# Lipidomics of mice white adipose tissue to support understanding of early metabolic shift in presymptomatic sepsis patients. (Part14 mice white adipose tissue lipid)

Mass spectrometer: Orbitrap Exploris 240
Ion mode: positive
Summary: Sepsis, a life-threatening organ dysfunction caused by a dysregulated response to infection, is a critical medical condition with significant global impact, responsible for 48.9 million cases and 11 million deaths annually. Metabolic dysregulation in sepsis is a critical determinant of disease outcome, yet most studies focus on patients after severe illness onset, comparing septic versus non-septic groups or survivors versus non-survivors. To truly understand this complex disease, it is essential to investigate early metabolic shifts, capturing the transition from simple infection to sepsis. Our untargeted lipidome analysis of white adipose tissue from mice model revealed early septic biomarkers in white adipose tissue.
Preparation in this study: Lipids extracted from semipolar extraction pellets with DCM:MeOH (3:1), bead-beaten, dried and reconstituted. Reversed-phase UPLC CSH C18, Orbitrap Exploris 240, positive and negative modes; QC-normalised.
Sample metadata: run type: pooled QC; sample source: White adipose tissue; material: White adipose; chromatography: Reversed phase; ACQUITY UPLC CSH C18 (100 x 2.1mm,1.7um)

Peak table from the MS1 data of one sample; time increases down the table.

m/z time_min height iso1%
299.062 14.57 2.7e6 -
1429.359 14.57 2.1e6 132
682.598 14.57 1.7e6 -
703.215 14.57 1.1e6 -
429.089 14.57 8.9e5 -
1417.373 14.57 8.3e5 -
1246.338 14.57 8.1e5 -
1458.313 14.57 7.7e5 -
745.260 14.57 6.5e5 -
1230.411 14.58 7.9e6 94
1216.402 14.58 7.6e6 116
1211.295 14.58 4.8e6 53
1189.237 14.58 3.9e6 -
355.070 14.58 2.7e6 39
1229.400 14.58 2.7e6 -
1173.354 14.58 1.6e6 110
297.598 14.58 1.0e6 -
1329.318 14.58 1.0e6 -
704.213 14.58 9.7e5 -
297.098 14.58 9.7e5 -
596.223 14.58 9.7e5 -
227.449 14.58 9.6e5 -
297.348 14.58 9.6e5 -
415.037 14.58 7.7e5 -
1225.345 14.58 6.9e5 -
297.589 14.58 6.7e5 -
853.252 14.58 6.4e5 -
1356.320 14.59 4.8e6 -
359.029 14.59 3.0e6 24
1111.288 14.59 2.6e6 95
268.978 14.59 1.6e6 -
285.010 14.59 1.3e6 -
680.655 14.59 9.0e5 -
225.043 14.59 6.9e5 -
713.570 14.59 6.3e5 -
1354.335 14.60 2.2e6 130
760.645 14.60 2.2e6 -
708.614 14.60 1.4e6 70
765.601 14.60 1.2e6 -
1260.376 14.61 4.0e6 85
1130.332 14.61 2.6e6 97
832.278 14.61 1.9e6 -
1234.328 14.61 1.5e6 86
1248.337 14.61 8.7e5 111
834.275 14.61 8.4e5 -
986.757 14.61 8.2e5 -
1085.345 14.63 2.1e6 81
1084.343 14.63 1.8e6 -
1041.246 14.63 1.6e6 -
1383.415 14.63 1.2e6 65
1380.420 14.63 9.8e5 127
1402.244 14.63 7.0e5 -
786.661 14.64 1.6e6 48
1220.344 14.64 1.2e6 -
658.611 14.64 9.1e5 -
1250.232 14.64 8.5e5 -
791.617 14.64 6.7e5 -
1057.277 14.65 5.5e6 94
1056.277 14.65 5.0e6 -
636.630 14.65 1.8e6 47
1458.416 14.65 1.0e6 -
618.619 14.65 7.0e5 -
1469.424 14.66 1.5e6 -
1444.707 14.66 1.4e6 -
1483.424 14.66 1.4e6 -
666.641 14.66 9.9e5 44
1432.366 14.66 8.3e5 -
361.225 14.66 7.8e5 -
1190.273 14.66 6.2e5 105
1498.465 14.67 8.7e6 132
1443.217 14.67 5.4e6 123
1443.165 14.67 5.3e6 128
1484.441 14.67 4.6e6 137
1443.641 14.67 4.0e6 134
1463.327 14.67 3.9e6 131
1442.166 14.67 3.5e6 -
1446.637 14.67 2.9e6 -
1443.098 14.67 2.1e6 136
1407.363 14.67 2.1e6 109
1427.379 14.67 1.5e6 126
1446.095 14.67 1.3e6 -
1444.029 14.67 1.1e6 -
1330.458 14.67 8.9e5 130
360.609 14.67 8.4e5 -
285.010 14.67 8.1e5 -
360.975 14.67 7.9e5 66
288.922 14.67 7.1e5 -
927.269 14.67 6.6e5 -
360.859 14.67 6.6e5 -
361.108 14.67 6.4e5 -
1457.417 14.68 8.8e5 -
1412.376 14.70 2.0e6 -
846.695 14.70 1.4e6 55
872.710 14.71 3.5e6 61
1474.339 14.71 3.3e6 -
1421.275 14.71 2.9e6 -
1251.336 14.71 6.5e5 89
1360.310 14.72 3.5e6 -
1413.372 14.72 2.8e6 114
1201.410 14.72 2.0e6 101
1200.410 14.72 1.4e6 -
1173.378 14.72 7.6e5 -
966.263 14.73 4.9e6 92
997.311 14.73 2.6e6 90
996.310 14.73 2.5e6 -
722.630 14.73 9.6e5 47
1416.278 14.74 5.2e6 -
1065.427 14.74 1.7e6 77
1037.394 14.74 6.5e5 -
642.603 14.76 8.3e6 41
1418.277 14.76 8.0e6 79
663.533 14.76 2.9e6 46
1473.338 14.76 2.9e6 -
1272.129 14.76 1.8e6 105
846.293 14.76 1.7e6 83
607.565 14.76 1.7e6 34
1064.426 14.76 1.6e6 -
1426.446 14.76 1.0e6 63
1423.274 14.76 7.5e5 -
684.650 14.76 6.8e5 41
1308.383 14.77 1.9e6 121
1476.342 14.77 1.8e6 57
1041.246 14.77 1.7e6 -
1043.245 14.77 1.1e6 53
1024.305 14.77 7.4e5 86
341.305 14.77 6.7e5 -
1341.280 14.77 6.3e5 107
1299.358 14.80 9.4e5 56
1235.324 14.81 6.2e5 109
906.260 14.82 1.1e6 -
680.480 14.82 6.3e5 -
1304.431 14.83 5.0e6 92
1290.421 14.83 4.8e6 120
1426.245 14.83 4.2e6 70
1368.183 14.83 4.1e6 120
1263.548 14.83 3.1e6 96
203.086 14.83 3.0e6 -
1265.585 14.83 2.6e6 -
1424.247 14.83 2.4e6 120
1186.306 14.83 2.3e6 75
1250.237 14.83 2.0e6 104
1159.183 14.83 1.9e6 -
359.029 14.83 1.7e6 28
998.296 14.83 1.6e6 -
1249.236 14.83 1.5e6 -
1303.420 14.83 1.4e6 -
1185.308 14.83 1.3e6 -
1289.406 14.83 1.3e6 -
1308.304 14.83 1.2e6 -
907.260 14.83 1.1e6 86
1311.305 14.83 1.0e6 -
1273.247 14.83 9.5e5 -
316.103 14.83 6.9e5 -
315.854 14.83 6.7e5 -
1297.281 14.83 6.6e5 -
372.102 14.83 6.5e5 -
1247.371 14.83 6.5e5 -
1263.199 14.84 2.9e6 106
1160.184 14.84 2.8e6 73
1285.322 14.84 2.1e6 44
1328.318 14.84 2.0e6 38
1264.236 14.84 1.7e6 210
1429.352 14.84 1.3e6 106
1248.367 14.84 1.3e6 -
299.062 14.84 1.3e6 26
996.309 14.84 1.3e6 69
800.677 14.84 1.3e6 66
1263.144 14.84 1.1e6 101
1177.212 14.84 1.1e6 71
1459.327 14.84 1.0e6 -
992.262 14.84 9.3e5 -
285.010 14.84 9.0e5 -
1466.226 14.84 8.9e5 -
1428.351 14.84 8.7e5 -
754.650 14.84 7.8e5 -
315.604 14.84 6.5e5 -
355.070 14.85 1.5e6 27
1204.346 14.86 1.1e6 107
1353.248 14.86 7.6e5 131
268.978 14.86 6.9e5 -
1278.332 14.87 5.8e6 118
1334.395 14.87 1.7e6 130
916.751 14.87 8.0e5 124
1482.384 14.87 8.0e5 96
650.645 14.89 2.2e6 55
1036.342 14.89 1.4e6 103
632.634 14.89 6.3e5 57
1414.373 14.90 2.2e6 -
672.627 14.90 1.1e6 43
1159.364 14.91 1.1e6 90
919.298 14.91 8.0e5 87
1158.361 14.91 8.0e5 -
918.301 14.92 7.0e5 -
758.670 14.93 2.8e6 49
732.617 14.93 1.4e6 45
1351.261 14.93 6.3e5 130
1364.279 14.94 5.4e6 129
744.654 14.94 1.8e6 49
738.549 14.94 1.2e6 40
996.310 14.94 7.7e5 89
